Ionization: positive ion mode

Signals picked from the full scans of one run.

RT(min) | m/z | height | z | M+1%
12.97 | 138.975 | 1.4e1 | - | -
12.98 | 115.967 | 3.2e1 | - | -
12.98 | 158.963 | 1.9e1 | - | -
13.00 | 570.461 | 2.5e1 | - | -
13.00 | 489.155 | 1.0e1 | - | -
13.01 | 153.958 | 7.1e0 | - | -
13.01 | 101.075 | 1.7e1 | - | -
13.01 | 125.969 | 1.2e1 | - | -
13.01 | 102.094 | 8.1e0 | - | -
13.02 | 143.964 | 4.3e1 | - | -
13.02 | 408.365 | 1.8e1 | - | -
13.02 | 100.013 | 1.6e1 | - | -
13.03 | 722.512 | 7.1e0 | - | -
13.04 | 263.244 | 2.8e1 | - | -
13.04 | 509.287 | 2.7e1 | - | -
13.04 | 101.010 | 9.1e0 | - | -
13.04 | 635.433 | 7.1e0 | - | -
13.05 | 101.508 | 1.0e1 | - | -
13.06 | 143.960 | 4.1e1 | - | -
13.06 | 491.173 | 3.8e1 | - | -
13.06 | 435.258 | 5.0e1 | - | -
13.06 | 144.985 | 1.4e1 | - | -
13.06 | 489.164 | 1.4e1 | - | -
13.07 | 140.999 | 3.0e1 | - | -
13.08 | 184.988 | 5.0e1 | - | -
13.08 | 142.989 | 1.3e1 | - | -
13.08 | 341.254 | 1.3e1 | - | -
13.08 | 100.011 | 1.2e1 | - | -
13.09 | 143.963 | 3.8e1 | - | -
13.09 | 634.449 | 9.1e0 | - | -
13.11 | 110.020 | 2.6e1 | - | -
13.11 | 142.997 | 1.5e1 | - | -
13.11 | 101.511 | 1.0e1 | - | -
13.11 | 128.948 | 9.1e0 | - | -
13.12 | 526.435 | 2.7e1 | - | -
13.12 | 223.992 | 2.6e1 | - | -
13.12 | 492.179 | 1.4e1 | - | -
13.12 | 156.989 | 1.0e1 | - | -
13.12 | 144.988 | 9.1e0 | - | -
13.13 | 338.285 | 5.6e1 | - | -
13.14 | 243.888 | 2.6e1 | - | -
13.14 | 418.238 | 2.1e1 | - | -
13.15 | 436.262 | 1.1e1 | - | -
13.15 | 634.449 | 9.1e0 | - | -
13.16 | 156.992 | 1.0e1 | - | -
13.17 | 115.969 | 2.6e1 | - | -
13.17 | 590.416 | 9.1e0 | - | -
13.18 | 113.966 | 2.5e1 | - | -
13.18 | 137.972 | 1.2e1 | - | -
13.18 | 101.012 | 7.1e0 | - | -
13.19 | 145.956 | 2.0e1 | - | -
13.19 | 114.017 | 9.4e0 | - | -
13.19 | 546.392 | 9.1e0 | - | -
13.20 | 140.997 | 2.9e1 | - | -
13.20 | 113.018 | 2.5e1 | - | -
13.21 | 143.966 | 4.5e1 | - | -
13.21 | 102.129 | 7.4e0 | - | -
13.22 | 493.170 | 1.7e1 | - | -
13.25 | 245.229 | 8.1e0 | - | -
13.26 | 140.994 | 3.0e1 | - | -
13.26 | 115.966 | 3.0e1 | - | -
13.26 | 418.245 | 2.0e1 | - | -
13.27 | 965.500 | 2.0e1 | - | -
13.27 | 245.896 | 1.2e1 | - | -
13.27 | 117.962 | 1.2e1 | - | -
13.27 | 142.992 | 1.1e1 | - | -
13.27 | 507.355 | 8.1e0 | - | -
13.28 | 570.464 | 2.6e1 | - | -
13.28 | 491.267 | 2.4e1 | - | -
13.28 | 484.280 | 1.9e1 | - | -
13.28 | 130.964 | 8.1e0 | - | -
13.28 | 154.969 | 1.6e1 | - | -
13.28 | 467.275 | 9.3e0 | - | -
13.29 | 918.515 | 1.6e1 | - | -
13.29 | 571.458 | 8.1e0 | - | -
13.30 | 483.269 | 5.3e1 | - | -
13.30 | 263.242 | 2.8e1 | - | -
13.30 | 541.180 | 2.4e1 | - | -
13.30 | 509.293 | 1.9e1 | - | -
13.30 | 140.957 | 1.2e1 | - | -
13.30 | 128.954 | 1.2e1 | - | -
13.31 | 537.181 | 2.5e1 | - | -
13.32 | 141.967 | 4.5e1 | - | -
13.32 | 290.612 | 2.9e1 | - | -
13.32 | 965.511 | 2.2e1 | - | -
13.32 | 113.966 | 1.9e1 | - | -
13.33 | 270.099 | 3.9e1 | - | -
13.33 | 243.890 | 2.7e1 | - | -
13.33 | 339.295 | 1.1e1 | - | -
13.34 | 143.964 | 5.0e1 | - | -
13.34 | 466.267 | 4.2e1 | - | -
13.34 | 482.404 | 2.4e1 | - | -
13.34 | 241.886 | 1.7e1 | - | -
13.34 | 537.194 | 2.5e1 | - | -
13.35 | 483.275 | 5.5e1 | - | -
13.35 | 541.189 | 3.4e1 | - | -
13.35 | 917.510 | 2.7e1 | - | -
13.35 | 509.284 | 1.9e1 | - | -
13.36 | 158.969 | 1.9e1 | - | -
13.36 | 102.091 | 1.0e1 | - | -
13.37 | 114.015 | 1.1e1 | - | -
13.37 | 117.959 | 1.0e1 | - | -
13.39 | 565.203 | 8.1e0 | - | -
13.39 | 182.970 | 3.3e1 | - | -
13.39 | 965.536 | 2.6e1 | - | -
13.39 | 271.100 | 1.7e1 | - | -
13.39 | 421.362 | 9.9e0 | - | -
13.40 | 304.979 | 2.1e1 | - | -
13.40 | 241.885 | 1.9e1 | - | -
13.40 | 509.292 | 1.8e1 | - | -
13.40 | 531.381 | 1.6e1 | - | -
13.40 | 165.994 | 1.6e1 | - | -
13.40 | 711.198 | 8.1e0 | - | -
13.41 | 186.984 | 2.6e1 | - | -
13.41 | 526.435 | 2.4e1 | - | -
13.41 | 245.231 | 1.1e1 | - | -
13.42 | 100.014 | 1.6e1 | - | -
13.42 | 101.074 | 1.6e1 | - | -
13.42 | 138.982 | 1.4e1 | - | -
13.43 | 448.248 | 3.2e1 | - | -
13.43 | 115.970 | 2.6e1 | - | -
13.43 | 101.011 | 1.2e1 | - | -
13.44 | 491.170 | 2.5e1 | - | -
13.45 | 184.985 | 5.4e1 | - | -
13.45 | 466.401 | 1.3e1 | - | -
13.45 | 300.980 | 1.2e1 | - | -
13.45 | 115.966 | 2.3e1 | - | -
13.45 | 158.968 | 2.0e1 | - | -
13.45 | 422.392 | 1.0e1 | - | -
13.45 | 452.403 | 9.1e0 | - | -
13.45 | 244.890 | 8.1e0 | - | -
13.46 | 271.104 | 2.5e1 | - | -
13.46 | 336.327 | 1.6e1 | - | -
13.46 | 101.510 | 8.7e0 | - | -
13.47 | 141.966 | 4.2e1 | - | -
13.47 | 145.959 | 2.5e1 | - | -
13.47 | 541.180 | 2.4e1 | - | -
13.47 | 966.530 | 1.4e1 | - | -
13.47 | 436.254 | 1.0e1 | - | -
13.48 | 493.164 | 1.2e1 | - | -
13.49 | 539.186 | 5.4e1 | - | -
13.49 | 338.280 | 2.6e1 | - | -
13.49 | 117.964 | 1.1e1 | - | -
13.49 | 918.471 | 8.1e0 | - | -
13.49 | 300.994 | 7.1e0 | - | -
13.50 | 245.887 | 1.4e1 | - | -
13.50 | 457.225 | 1.4e1 | - | -
13.50 | 140.957 | 8.4e0 | - | -
13.50 | 284.914 | 1.4e1 | - | -
13.51 | 487.356 | 3.3e1 | - | -
13.51 | 473.268 | 1.6e1 | - | -
13.52 | 145.955 | 2.0e1 | - | -
13.52 | 421.358 | 1.4e1 | - | -
13.52 | 101.008 | 1.3e1 | - | -
13.53 | 491.280 | 2.8e1 | - | -
13.54 | 186.983 | 2.6e1 | - | -
13.54 | 263.241 | 2.5e1 | - | -
13.54 | 290.608 | 2.0e1 | - | -
13.54 | 542.200 | 8.1e0 | - | -
13.55 | 270.100 | 3.5e1 | - | -
13.56 | 144.983 | 1.3e1 | - | -
13.56 | 593.085 | 7.1e0 | - | -
13.57 | 243.888 | 3.0e1 | - | -
13.57 | 146.983 | 7.1e0 | - | -
13.58 | 506.244 | 2.3e1 | - | -
13.59 | 140.998 | 3.6e1 | - | -
13.59 | 491.178 | 2.8e1 | - | -
13.59 | 110.019 | 2.2e1 | - | -
13.59 | 534.288 | 2.0e1 | - | -
13.59 | 493.169 | 1.1e1 | - | -
13.60 | 101.015 | 1.3e1 | - | -
13.60 | 149.026 | 1.1e1 | - | -
13.60 | 125.966 | 9.7e0 | - | -
13.61 | 243.885 | 3.7e1 | - | -
13.61 | 184.989 | 5.4e1 | - | -
13.61 | 443.332 | 2.1e1 | - | -
13.62 | 142.989 | 1.2e1 | - | -
13.62 | 101.508 | 1.1e1 | - | -
13.63 | 100.012 | 1.5e1 | - | -
13.63 | 509.289 | 1.4e1 | - | -
13.64 | 483.270 | 3.9e1 | - | -
13.64 | 270.098 | 3.1e1 | - | -
13.65 | 145.959 | 2.3e1 | - | -
13.65 | 290.613 | 2.0e1 | - | -
13.65 | 244.887 | 9.1e0 | - | -
13.67 | 608.250 | 9.1e0 | - | -
13.67 | 101.074 | 2.0e1 | - | -
13.67 | 457.232 | 1.5e1 | - | -
13.67 | 607.258 | 1.4e1 | - | -
13.67 | 155.007 | 1.1e1 | - | -
13.67 | 917.485 | 1.1e1 | - | -
13.67 | 834.634 | 8.1e0 | - | -
13.68 | 505.253 | 4.8e1 | - | -
13.68 | 223.989 | 2.8e1 | - | -
13.68 | 487.378 | 1.5e1 | - | -
13.68 | 158.967 | 1.3e1 | - | -
13.69 | 184.985 | 4.7e1 | - | -
13.70 | 101.010 | 1.3e1 | - | -
13.70 | 156.992 | 8.1e0 | - | -
13.71 | 336.330 | 4.9e1 | - | -
13.72 | 115.966 | 2.5e1 | - | -
13.72 | 113.518 | 8.0e0 | - | -
13.72 | 540.183 | 1.8e1 | - | -
13.73 | 291.610 | 1.4e1 | - | -
13.74 | 184.988 | 5.1e1 | - | -
13.74 | 182.196 | 9.1e0 | - | -
13.75 | 280.266 | 2.4e1 | - | -
13.75 | 541.186 | 2.0e1 | - | -
13.75 | 452.395 | 1.4e1 | - | -
13.75 | 102.094 | 1.0e1 | - | -
13.76 | 524.367 | 1.8e1 | - | -
13.76 | 512.407 | 1.3e1 | - | -
13.77 | 539.182 | 4.3e1 | - | -
13.77 | 482.412 | 1.5e1 | - | -
13.78 | 142.993 | 1.5e1 | - | -
13.78 | 144.983 | 1.3e1 | - | -
13.79 | 364.331 | 1.3e1 | - | -
13.79 | 746.557 | 1.1e1 | - | -
13.79 | 146.979 | 8.1e0 | - | -
13.81 | 155.007 | 1.2e1 | - | -
13.82 | 417.238 | 5.2e1 | - | -
13.82 | 438.382 | 1.4e1 | - | -
13.83 | 112.521 | 3.5e1 | - | -
13.84 | 526.434 | 1.5e1 | - | -
13.84 | 377.329 | 8.1e0 | - | -
13.85 | 184.992 | 5.1e1 | - | -
13.85 | 336.331 | 1.9e1 | - | -
13.85 | 100.959 | 8.2e0 | - | -
13.87 | 145.960 | 2.3e1 | - | -
13.87 | 418.244 | 1.4e1 | - | -
13.87 | 363.309 | 1.2e1 | - | -
13.87 | 138.983 | 1.1e1 | - | -
13.88 | 182.969 | 4.1e1 | - | -
13.88 | 280.263 | 1.5e1 | - | -
13.88 | 149.020 | 7.3e0 | - | -
13.89 | 143.962 | 5.6e1 | - | -
13.89 | 115.969 | 3.0e1 | - | -
13.89 | 165.993 | 1.5e1 | - | -
13.90 | 658.497 | 1.6e1 | - | -
13.91 | 145.954 | 1.8e1 | - | -
13.93 | 263.237 | 2.0e1 | - | -
13.93 | 101.506 | 1.1e1 | - | -
13.93 | 137.969 | 1.0e1 | - | -
13.94 | 408.372 | 1.6e1 | - | -
13.94 | 100.013 | 1.9e1 | - | -
13.95 | 186.982 | 2.8e1 | - | -
13.95 | 165.993 | 2.2e1 | - | -
13.95 | 422.385 | 1.1e1 | - | -
13.96 | 422.373 | 1.1e1 | - | -
13.97 | 113.968 | 1.5e1 | - | -
13.98 | 143.963 | 5.5e1 | - | -
13.98 | 101.506 | 1.1e1 | - | -
13.99 | 117.961 | 1.2e1 | - | -
13.99 | 613.218 | 1.1e1 | - | -
14.00 | 614.476 | 1.1e1 | - | -
14.00 | 149.030 | 1.0e1 | - | -
14.00 | 186.986 | 3.1e1 | - | -
14.01 | 243.888 | 3.9e1 | - | -
14.01 | 113.018 | 3.3e1 | - | -
14.02 | 140.996 | 3.9e1 | - | -
14.02 | 417.243 | 2.7e1 | - | -
14.02 | 145.959 | 2.1e1 | - | -
14.03 | 115.967 | 2.7e1 | - | -
14.04 | 284.915 | 1.6e1 | - | -
14.04 | 153.965 | 8.1e0 | - | -
14.05 | 186.980 | 2.9e1 | - | -
14.05 | 223.990 | 2.4e1 | - | -
14.05 | 245.880 | 2.0e1 | - | -
14.05 | 263.237 | 1.5e1 | - | -
14.05 | 598.482 | 8.1e0 | - | -
14.05 | 110.020 | 2.1e1 | - | -
14.05 | 466.414 | 1.5e1 | - | -
14.05 | 114.017 | 9.6e0 | - | -
14.05 | 100.962 | 8.7e0 | - | -
14.07 | 243.885 | 4.3e1 | - | -
14.08 | 270.609 | 1.3e1 | - | -
14.08 | 580.580 | 1.0e1 | - | -
14.08 | 355.299 | 8.1e0 | - | -
14.08 | 146.984 | 7.1e0 | - | -
14.09 | 142.995 | 1.6e1 | - | -
14.09 | 309.102 | 1.4e1 | - | -
14.09 | 747.583 | 7.1e0 | - | -
14.10 | 337.151 | 5.3e1 | - | -
14.10 | 333.153 | 2.0e1 | - | -
14.10 | 156.993 | 1.1e1 | - | -
14.10 | 663.463 | 8.1e0 | - | -
14.11 | 261.225 | 1.7e1 | - | -
14.11 | 397.379 | 1.0e1 | - | -
14.11 | 575.404 | 9.6e0 | - | -
14.11 | 791.585 | 9.1e0 | - | -
14.11 | 483.425 | 8.1e0 | - | -
14.11 | 320.270 | 7.1e0 | - | -
14.12 | 312.262 | 2.0e1 | - | -
14.12 | 484.279 | 1.2e1 | - | -
14.12 | 102.091 | 1.1e1 | - | -
14.16 | 541.186 | 3.2e1 | - | -
14.16 | 702.526 | 1.6e1 | - | -
14.16 | 290.610 | 1.9e1 | - | -
14.16 | 527.426 | 1.2e1 | - | -
14.16 | 338.152 | 1.2e1 | - | -
14.16 | 138.984 | 9.1e0 | - | -
14.16 | 101.011 | 8.8e0 | - | -
14.17 | 141.985 | 3.7e1 | - | -
14.17 | 115.967 | 2.7e1 | - | -
14.17 | 417.246 | 2.1e1 | - | -
14.17 | 110.020 | 1.7e1 | - | -
14.17 | 536.183 | 1.1e1 | - | -
14.17 | 634.625 | 8.1e0 | - | -
14.18 | 483.273 | 3.2e1 | - | -
14.18 | 537.177 | 1.4e1 | - | -
14.18 | 271.596 | 1.1e1 | - | -
14.18 | 663.449 | 9.1e0 | - | -
14.19 | 336.151 | 2.0e1 | - | -
14.19 | 165.991 | 1.5e1 | - | -
14.20 | 965.536 | 1.7e1 | - | -
14.20 | 144.982 | 1.6e1 | - | -
14.21 | 113.968 | 1.5e1 | - | -
14.21 | 333.155 | 1.3e1 | - | -
14.21 | 570.460 | 2.4e1 | - | -
14.21 | 117.960 | 7.4e0 | - | -
14.22 | 184.987 | 5.0e1 | - | -
14.22 | 112.519 | 3.5e1 | - | -
14.23 | 241.891 | 1.8e1 | - | -
14.23 | 263.247 | 1.3e1 | - | -
14.24 | 466.430 | 2.0e1 | - | -
14.25 | 182.965 | 3.5e1 | - | -
14.25 | 417.240 | 2.0e1 | - | -
14.25 | 137.969 | 1.0e1 | - | -
14.25 | 355.296 | 1.0e1 | - | -
14.26 | 284.914 | 2.2e1 | - | -
14.26 | 702.543 | 1.5e1 | - | -
14.26 | 378.362 | 1.3e1 | - | -
14.26 | 562.534 | 7.1e0 | - | -
14.27 | 223.990 | 2.8e1 | - | -
14.27 | 537.209 | 1.9e1 | - | -
14.27 | 487.356 | 1.5e1 | - | -
14.27 | 125.968 | 1.0e1 | - | -
14.27 | 746.552 | 8.8e0 | - | -
14.27 | 140.998 | 3.9e1 | - | -
14.27 | 452.396 | 2.0e1 | - | -
14.27 | 117.965 | 9.1e0 | - | -
14.28 | 449.256 | 3.0e1 | - | -
14.28 | 540.207 | 2.8e1 | - | -
14.28 | 101.072 | 2.4e1 | - | -
14.28 | 291.619 | 1.8e1 | - | -
14.28 | 614.488 | 1.6e1 | - | -
14.28 | 286.919 | 1.1e1 | - | -
14.28 | 158.979 | 8.1e0 | - | -
14.29 | 243.889 | 4.4e1 | - | -
14.29 | 145.961 | 2.3e1 | - | -
14.29 | 443.324 | 2.2e1 | 1 | 32
14.29 | 270.600 | 2.0e1 | - | -
14.30 | 142.989 | 1.6e1 | - | -
14.30 | 138.982 | 1.2e1 | - | -
14.30 | 364.344 | 8.1e0 | - | -
14.31 | 507.277 | 3.7e1 | - | -
14.31 | 506.256 | 2.0e1 | - | -
14.31 | 101.510 | 9.1e0 | - | -
14.32 | 186.983 | 3.2e1 | - | -
14.32 | 304.976 | 2.5e1 | - | -
14.32 | 482.406 | 1.8e1 | - | -
14.32 | 522.500 | 9.1e0 | - | -
14.32 | 478.449 | 8.1e0 | - | -
14.32 | 292.118 | 7.1e0 | - | -
14.34 | 574.538 | 8.1e0 | - | -
14.35 | 113.015 | 2.7e1 | - | -
14.35 | 115.966 | 2.3e1 | - | -
14.35 | 114.014 | 9.1e0 | - | -
14.35 | 408.356 | 9.1e0 | - | -
14.37 | 143.963 | 5.0e1 | - | -
14.37 | 378.351 | 2.4e1 | - | -
14.37 | 422.391 | 2.2e1 | - | -
14.37 | 125.967 | 1.1e1 | - | -
14.37 | 506.236 | 1.1e1 | - | -
14.37 | 658.514 | 1.0e1 | - | -
14.38 | 102.134 | 1.0e1 | - | -
14.38 | 114.018 | 8.1e0 | - | -
14.38 | 290.608 | 1.8e1 | - | -
14.39 | 543.206 | 3.1e1 | - | -
14.39 | 165.995 | 1.7e1 | - | -
14.39 | 421.341 | 1.2e1 | - | -
14.39 | 496.425 | 9.1e0 | - | -
14.39 | 263.234 | 9.1e0 | - | -
14.39 | 182.196 | 8.1e0 | - | -
14.39 | 464.430 | 7.1e0 | - | -
14.40 | 967.533 | 2.1e1 | - | -
14.40 | 178.995 | 8.1e0 | - | -
14.40 | 674.649 | 7.2e0 | - | -
14.41 | 485.289 | 5.5e1 | - | -
14.42 | 337.275 | 1.9e1 | - | -
14.42 | 100.012 | 1.6e1 | - | -
14.43 | 101.510 | 1.2e1 | - | -
14.43 | 417.238 | 1.1e1 | - | -
14.43 | 156.990 | 1.0e1 | - | -
14.43 | 313.912 | 8.1e0 | - | -
14.43 | 142.992 | 2.5e1 | - | -
14.43 | 271.101 | 2.3e1 | - | -
14.43 | 101.006 | 9.1e0 | - | -
14.44 | 506.252 | 2.1e1 | - | -
14.44 | 580.588 | 1.1e1 | - | -
